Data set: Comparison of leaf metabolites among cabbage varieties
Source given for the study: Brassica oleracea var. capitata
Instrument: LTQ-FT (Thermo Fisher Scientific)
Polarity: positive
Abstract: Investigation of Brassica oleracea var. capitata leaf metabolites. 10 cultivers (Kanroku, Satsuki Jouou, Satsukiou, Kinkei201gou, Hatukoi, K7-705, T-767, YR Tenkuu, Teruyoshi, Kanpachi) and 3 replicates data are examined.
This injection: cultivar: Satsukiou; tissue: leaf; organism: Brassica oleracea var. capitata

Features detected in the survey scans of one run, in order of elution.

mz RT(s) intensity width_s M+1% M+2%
376.042 2677 7.2e4 206 - -
726.507 2679 9.1e4 586 - -
702.507 2679 7.6e4 633 - -
235.180 2696 5.3e5 27 - -
380.032 2700 1.9e5 17 - -
710.484 2708 6.7e4 534 - -
235.180 2710 5.5e5 15 - -
378.035 2719 7.1e5 27 - -
711.496 2719 6.3e4 435 57 -
380.032 2721 2.0e5 67 - -
377.041 2721 1.3e5 58 - -
717.571 2725 4.8e4 67 24 -
236.184 2727 1.2e5 13 - -
716.567 2731 1.2e5 69 - -
378.035 2744 6.8e5 12 - -
236.184 2752 1.3e5 27 - -
377.041 2765 1.2e5 44 - -
236.184 2778 1.1e5 8 - -
378.035 2782 7.0e5 15 - -
378.035 2794 6.8e5 8 15 -
554.176 2797 5.5e4 296 - -
378.035 2801 7.0e5 8 - -
380.032 2801 2.2e5 31 - -
235.180 2815 5.4e5 16 - -
235.180 2823 5.8e5 8 - -
380.032 2825 2.1e5 33 - -
236.184 2832 1.1e5 8 7 -
378.035 2844 7.3e5 43 - -
235.180 2844 6.0e5 27 - -
377.041 2844 1.3e5 89 - -
378.035 2854 7.1e5 22 15 31
381.035 2862 5.0e4 10 - -
377.041 2864 1.4e5 37 - -
380.032 2874 2.1e5 25 - -
378.035 2877 6.9e5 8 - -
235.180 2879 5.8e5 13 23 -
235.180 2889 5.7e5 12 - -
378.035 2897 7.2e5 23 15 -
236.184 2897 1.3e5 56 - -
714.507 2897 5.4e4 74 42 -
717.571 2904 1.3e5 53 - -
236.184 2906 1.1e5 8 - -
716.568 2910 3.4e5 57 - -
378.035 2912 7.4e5 22 14 -
235.180 2920 6.1e5 26 3 1
236.184 2920 1.3e5 22 6 -
380.032 2922 2.2e5 46 - -
378.035 2930 7.0e5 8 - -
235.180 2930 6.0e5 10 - -
378.035 2935 7.2e5 22 - -
235.180 2937 5.9e5 10 - -
235.180 2949 5.7e5 10 22 -
378.035 2969 8.0e5 29 - -
235.180 2969 6.2e5 41 21 -
236.184 2979 1.2e5 10 - -
764.531 2983 1.6e5 31 59 18
585.451 2983 1.2e5 27 31 9
378.035 2992 7.3e5 12 - -
380.032 2992 2.3e5 80 - -
235.180 2996 5.7e5 12 22 -
377.041 2998 1.4e5 62 - -
378.035 3012 7.5e5 19 - -
236.184 3016 1.2e5 13 - -
381.035 3016 5.1e4 42 - -
378.035 3025 7.8e5 13 - -
380.032 3025 2.2e5 12 - -
732.562 3027 6.9e5 29 41 8
780.555 3027 1.7e5 78 50 -
377.043 3027 1.4e5 19 - -
236.184 3029 1.4e5 40 - -
732.529 3031 7.3e4 27 48 9
236.184 3041 1.4e5 6 - -
235.180 3047 6.2e5 44 21 -
378.035 3048 8.0e5 11 14 -
628.195 3052 5.4e4 456 - -
380.032 3054 2.5e5 34 20 -
236.184 3054 1.5e5 21 - -
724.492 3054 8.4e4 795 - -
378.035 3058 8.0e5 17 - -
377.041 3058 1.6e5 36 - -
235.180 3063 6.1e5 15 - -
379.038 3063 1.2e5 42 - -
236.184 3069 1.3e5 19 - -
378.035 3079 8.3e5 13 - -
235.180 3079 6.4e5 8 - -
235.180 3085 6.5e5 8 - -
732.562 3085 4.5e5 29 38 7
236.184 3090 1.4e5 8 - -
379.038 3098 1.2e5 10 - -
235.180 3100 6.8e5 27 23 -
378.035 3104 9.4e5 33 - -
380.032 3104 2.8e5 59 - -
391.284 3106 9.8e4 12 - -
377.041 3110 1.7e5 50 7 -
236.184 3110 1.6e5 52 6 -
308.000 3110 5.0e4 40 - -
376.034 3112 1.4e5 2265 - -
391.284 3112 1.1e5 11 - -
392.287 3112 4.8e4 19 - -
377.041 3115 1.6e5 82 - -
235.180 3119 6.8e5 44 21 -
379.038 3121 1.3e5 32 - -
843.676 3121 1.1e5 64 29 -
381.035 3121 5.1e4 77 - -
378.035 3131 7.8e5 17 - -
380.032 3131 2.5e5 21 - -
236.184 3131 1.3e5 8 - -
842.673 3134 2.1e5 71 - -
379.038 3140 1.1e5 20 - -
236.184 3144 1.1e5 11 - -
378.035 3147 8.0e5 25 - -
380.032 3147 2.2e5 27 - -
794.578 3153 6.4e4 29 51 -
607.292 3154 4.9e5 25 41 8
236.184 3158 1.2e5 8 - -
607.266 3159 5.1e4 37 - -
379.038 3161 1.0e5 10 - -
1126.689 3164 5.9e4 280 - -
1123.680 3166 8.8e5 393 67 -
235.180 3166 6.0e5 16 - -
1139.654 3166 1.9e5 480 72 30
381.035 3166 4.9e4 49 - -
1124.721 3167 5.3e4 23 - -
816.657 3169 6.1e4 58 - -
379.038 3171 1.1e5 12 - -
1124.610 3171 6.6e4 268 32 -
236.184 3172 1.3e5 10 - -
380.032 3174 2.1e5 66 - -
236.184 3177 1.4e5 5 - -
379.038 3179 1.0e5 63 - -
727.363 3182 1.1e5 134 - -
235.180 3184 5.8e5 19 22 -
1125.686 3184 2.1e5 360 - -
495.114 3188 5.9e4 144 - -
378.035 3190 7.3e5 9 - -
726.360 3190 2.8e5 174 - -
235.180 3206 5.9e5 13 22 -
235.180 3215 5.9e5 9 22 -
493.117 3220 5.7e4 157 - -
235.180 3224 5.8e5 15 - -
236.184 3235 1.2e5 11 6 -
235.176 3237 8.6e4 31 - -
235.180 3256 6.0e5 42 - -
378.035 3257 6.3e5 19 - -
380.032 3257 1.9e5 38 20 -
766.547 3257 5.2e4 26 62 13
378.035 3265 5.9e5 19 - -
377.041 3265 1.2e5 11 - -
236.184 3269 1.1e5 8 - -
378.035 3288 6.3e5 19 14 -
236.184 3288 1.2e5 8 - -
842.672 3288 5.2e4 47 54 -
236.184 3293 1.7e5 69 - -
376.038 3305 1.8e6 10 2 88
610.284 3305 9.1e5 19 - -
540.613 3305 7.2e5 12 75 -
380.032 3305 4.9e5 8 21 13
377.042 3305 2.8e5 10 19 76
308.000 3305 2.0e5 7 30 48
378.026 3305 1.3e5 10 14 21
609.238 3305 8.3e4 18 21 -
810.436 3305 7.7e4 17 85 -
811.400 3305 6.2e4 22 - -
551.352 3306 1.1e5 14 66 -
311.994 3306 6.8e4 6 - -
1360.763 3306 5.5e4 12 148 -
810.339 3306 5.2e4 6 85 -
311.001 3308 6.9e4 8 - -
545.945 3308 5.1e4 11 - -
380.033 3311 2.3e5 11 - -
308.001 3312 1.2e6 22 12 9
378.036 3312 8.3e5 5 - -
609.271 3312 4.5e5 8 - -
311.001 3312 1.5e5 11 - -
540.605 3312 5.6e4 16 - -
307.994 3315 8.3e4 20 15 93
378.035 3323 1.6e5 6 - -
308.001 3328 8.3e5 9 - -
309.997 3328 6.9e5 26 - -
378.035 3328 1.5e5 31 - -
267.951 3328 6.2e4 14 - -
810.339 3328 5.1e4 15 - -
609.293 3343 1.4e5 22 - -
307.998 3343 1.2e5 50 - -
235.179 3343 7.5e4 6 - -
609.271 3344 2.6e5 6 23 5
311.995 3344 2.4e5 45 - -
311.001 3344 1.1e5 22 6 -
310.002 3344 6.8e4 6 - -
235.179 3347 6.5e4 7 - -
235.180 3349 3.3e5 6 20 -
376.038 3350 1.4e5 24 - -
267.951 3350 7.3e4 27 - -
265.954 3350 6.0e4 6 - -
308.001 3352 8.0e5 10 15 -
311.001 3353 1.1e5 7 - -
236.184 3356 6.7e4 9 - -
309.998 3357 7.5e5 25 17 -
378.037 3357 1.2e5 12 - -
265.954 3357 8.0e4 26 - -
